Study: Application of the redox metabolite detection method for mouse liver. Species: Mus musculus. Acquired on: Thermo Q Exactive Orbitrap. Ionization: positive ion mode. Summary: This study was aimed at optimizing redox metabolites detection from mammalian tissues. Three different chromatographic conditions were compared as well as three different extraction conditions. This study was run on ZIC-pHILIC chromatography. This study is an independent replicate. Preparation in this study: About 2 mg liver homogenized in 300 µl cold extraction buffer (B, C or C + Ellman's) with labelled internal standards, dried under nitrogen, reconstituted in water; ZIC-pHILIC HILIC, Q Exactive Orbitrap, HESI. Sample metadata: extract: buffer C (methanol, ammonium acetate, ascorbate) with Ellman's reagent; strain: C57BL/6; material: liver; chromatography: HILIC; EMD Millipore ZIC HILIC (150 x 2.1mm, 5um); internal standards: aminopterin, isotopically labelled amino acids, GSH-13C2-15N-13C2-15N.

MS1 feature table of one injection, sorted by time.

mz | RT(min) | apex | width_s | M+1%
496.939 | 3.59 | 3.6e4 | 7 | -
319.284 | 3.59 | 2.8e4 | 9 | -
421.321 | 3.61 | 4.2e4 | 19 | -
418.938 | 3.61 | 3.8e4 | 10 | -
153.091 | 3.61 | 3.6e4 | 48 | -
234.134 | 3.61 | 2.7e4 | 18 | -
169.134 | 3.61 | 2.5e4 | 19 | -
174.992 | 3.64 | 3.1e4 | 23 | -
364.196 | 3.66 | 4.4e4 | 13 | -
510.311 | 3.66 | 4.3e4 | 78 | -
269.226 | 3.66 | 3.2e4 | 23 | -
413.137 | 3.69 | 2.5e5 | 28 | -
319.138 | 3.69 | 1.0e5 | 25 | -
149.071 | 3.69 | 6.1e4 | 12 | -
475.952 | 3.69 | 5.0e4 | 32 | -
772.583 | 3.69 | 3.9e4 | 22 | -
169.122 | 3.69 | 3.5e4 | 43 | -
167.081 | 3.71 | 1.2e5 | 16 | -
371.315 | 3.71 | 9.7e4 | 222 | -
327.078 | 3.71 | 6.9e4 | 204 | -
251.047 | 3.71 | 4.4e4 | 139 | -
418.932 | 3.71 | 3.4e4 | 12 | -
157.134 | 3.71 | 3.3e4 | 23 | -
287.221 | 3.71 | 2.8e4 | 16 | -
377.145 | 3.73 | 2.6e5 | 18 | -
142.086 | 3.73 | 1.2e5 | 16 | -
306.111 | 3.73 | 4.7e4 | 23 | -
231.159 | 3.73 | 3.8e4 | 71 | -
712.643 | 3.73 | 3.5e4 | 16 | -
414.141 | 3.76 | 5.7e4 | 29 | -
291.253 | 3.76 | 3.3e4 | 32 | -
225.196 | 3.76 | 2.8e4 | 19 | -
113.071 | 3.78 | 1.0e5 | 18 | -
492.985 | 3.78 | 4.5e4 | 40 | -
297.144 | 3.78 | 3.2e4 | 25 | -
232.170 | 3.81 | 3.6e4 | 37 | -
496.420 | 3.81 | 2.6e4 | 23 | -
118.123 | 3.83 | 8.0e4 | 21 | -
211.169 | 3.83 | 3.9e4 | 51 | -
127.087 | 3.83 | 3.9e4 | 32 | -
